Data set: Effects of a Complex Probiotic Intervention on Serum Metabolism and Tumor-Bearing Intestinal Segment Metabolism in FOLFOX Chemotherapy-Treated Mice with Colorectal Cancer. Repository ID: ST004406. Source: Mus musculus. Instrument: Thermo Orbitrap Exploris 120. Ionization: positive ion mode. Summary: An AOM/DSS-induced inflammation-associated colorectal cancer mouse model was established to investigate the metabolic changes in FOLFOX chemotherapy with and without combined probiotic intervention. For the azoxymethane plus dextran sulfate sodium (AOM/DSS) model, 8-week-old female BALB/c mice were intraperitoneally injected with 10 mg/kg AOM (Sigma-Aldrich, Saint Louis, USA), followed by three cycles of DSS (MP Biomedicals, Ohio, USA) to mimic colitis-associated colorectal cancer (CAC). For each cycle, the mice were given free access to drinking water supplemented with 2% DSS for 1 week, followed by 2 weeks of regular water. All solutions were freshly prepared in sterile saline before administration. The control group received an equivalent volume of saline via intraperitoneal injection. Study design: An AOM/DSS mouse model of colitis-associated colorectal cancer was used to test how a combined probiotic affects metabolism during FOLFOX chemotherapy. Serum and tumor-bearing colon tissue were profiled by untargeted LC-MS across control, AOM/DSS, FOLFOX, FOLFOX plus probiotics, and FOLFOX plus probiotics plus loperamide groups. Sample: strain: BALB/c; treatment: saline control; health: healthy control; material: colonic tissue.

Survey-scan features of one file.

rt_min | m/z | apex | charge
2.72 | 332.052 | 2.9e5 | -
2.72 | 425.063 | 2.7e5 | -
2.72 | 144.102 | 2.6e5 | -
2.72 | 199.101 | 2.6e5 | -
2.72 | 311.035 | 2.3e5 | -
2.73 | 142.035 | 1.7e6 | 1
2.73 | 282.141 | 1.2e6 | -
2.73 | 70.065 | 8.9e5 | -
2.73 | 298.116 | 7.1e5 | -
2.73 | 257.005 | 3.8e5 | -
2.73 | 222.055 | 3.3e5 | -
2.73 | 272.954 | 2.8e5 | -
2.73 | 286.107 | 2.7e5 | -
2.73 | 441.040 | 2.6e5 | -
2.73 | 330.202 | 2.6e5 | -
2.74 | 175.108 | 2.4e6 | -
2.74 | 166.051 | 1.4e6 | 1
2.74 | 158.012 | 1.2e6 | -
2.74 | 173.071 | 9.7e5 | -
2.74 | 199.999 | 7.5e5 | -
2.74 | 593.333 | 5.2e5 | -
2.74 | 161.071 | 4.6e5 | -
2.74 | 206.078 | 3.0e5 | -
2.74 | 150.077 | 2.6e5 | -
2.76 | 189.123 | 1.9e6 | -
2.76 | 256.094 | 1.9e6 | 1
2.76 | 124.024 | 1.8e6 | 1
2.76 | 202.119 | 1.1e6 | -
2.76 | 199.001 | 1.0e6 | -
2.76 | 210.089 | 5.4e5 | -
2.76 | 98.975 | 5.2e5 | -
2.76 | 190.097 | 4.9e5 | -
2.76 | 104.992 | 2.8e5 | -
2.76 | 154.134 | 2.5e5 | -
2.76 | 263.074 | 2.3e5 | -
2.77 | 175.119 | 3.6e6 | -
2.77 | 86.096 | 1.9e6 | -
2.77 | 127.098 | 1.2e6 | -
2.77 | 74.096 | 1.2e6 | -
2.77 | 200.023 | 8.1e5 | 1
2.77 | 184.046 | 6.7e5 | -
2.77 | 136.061 | 6.1e5 | -
2.77 | 88.112 | 4.0e5 | -
2.77 | 238.095 | 3.5e5 | -
2.77 | 103.123 | 3.4e5 | -
2.77 | 412.171 | 3.4e5 | -
2.77 | 137.046 | 3.2e5 | -
2.77 | 331.234 | 2.9e5 | -
2.77 | 125.107 | 2.9e5 | -
2.77 | 145.108 | 2.7e5 | -
2.78 | 168.090 | 2.6e6 | -
2.78 | 139.050 | 2.5e6 | -
2.78 | 591.317 | 1.2e6 | 1
2.78 | 230.044 | 1.1e6 | -
2.78 | 99.092 | 1.0e6 | -
2.78 | 142.134 | 7.3e5 | -
2.78 | 199.119 | 6.9e5 | -
2.78 | 89.107 | 6.8e5 | -
2.78 | 117.102 | 4.6e5 | -
2.78 | 122.081 | 4.4e5 | -
2.78 | 145.133 | 4.2e5 | -
2.78 | 405.159 | 3.2e5 | -
2.78 | 207.028 | 2.7e5 | -
2.78 | 156.102 | 2.6e5 | -
2.78 | 650.116 | 2.6e5 | -
2.78 | 298.097 | 2.5e5 | -
2.78 | 102.128 | 2.4e5 | -
2.78 | 111.055 | 2.3e5 | -
2.79 | 205.118 | 2.3e6 | 1
2.79 | 286.176 | 1.8e6 | -
2.79 | 246.133 | 1.8e6 | -
2.79 | 184.073 | 1.0e6 | -
2.79 | 297.121 | 7.6e5 | -
2.79 | 699.574 | 6.5e5 | 2
2.79 | 112.050 | 5.1e5 | -
2.79 | 312.191 | 4.4e5 | -
2.79 | 156.077 | 4.2e5 | -
2.79 | 171.076 | 4.0e5 | -
2.79 | 130.050 | 3.2e5 | -
2.79 | 157.097 | 2.6e5 | -
2.80 | 1018.150 | 3.2e6 | 1
2.80 | 246.145 | 3.2e6 | 1
2.80 | 768.121 | 2.3e6 | 1
2.80 | 893.136 | 2.3e6 | 1
2.80 | 697.101 | 2.1e6 | 1
2.80 | 830.628 | 1.9e6 | 1
2.80 | 148.004 | 1.8e6 | -
2.80 | 127.021 | 1.6e6 | -
2.80 | 1143.165 | 1.6e6 | 1
2.80 | 108.011 | 1.5e6 | -
2.80 | 884.622 | 1.4e6 | 1
2.80 | 822.115 | 1.3e6 | 2
2.80 | 955.643 | 1.2e6 | 1
2.80 | 228.109 | 1.1e6 | -
2.80 | 831.129 | 9.1e5 | 2
2.80 | 1080.658 | 8.4e5 | 1
2.80 | 393.077 | 8.0e5 | -
2.80 | 697.602 | 7.9e5 | 1
2.80 | 1010.636 | 7.6e5 | -
2.80 | 643.107 | 7.3e5 | -
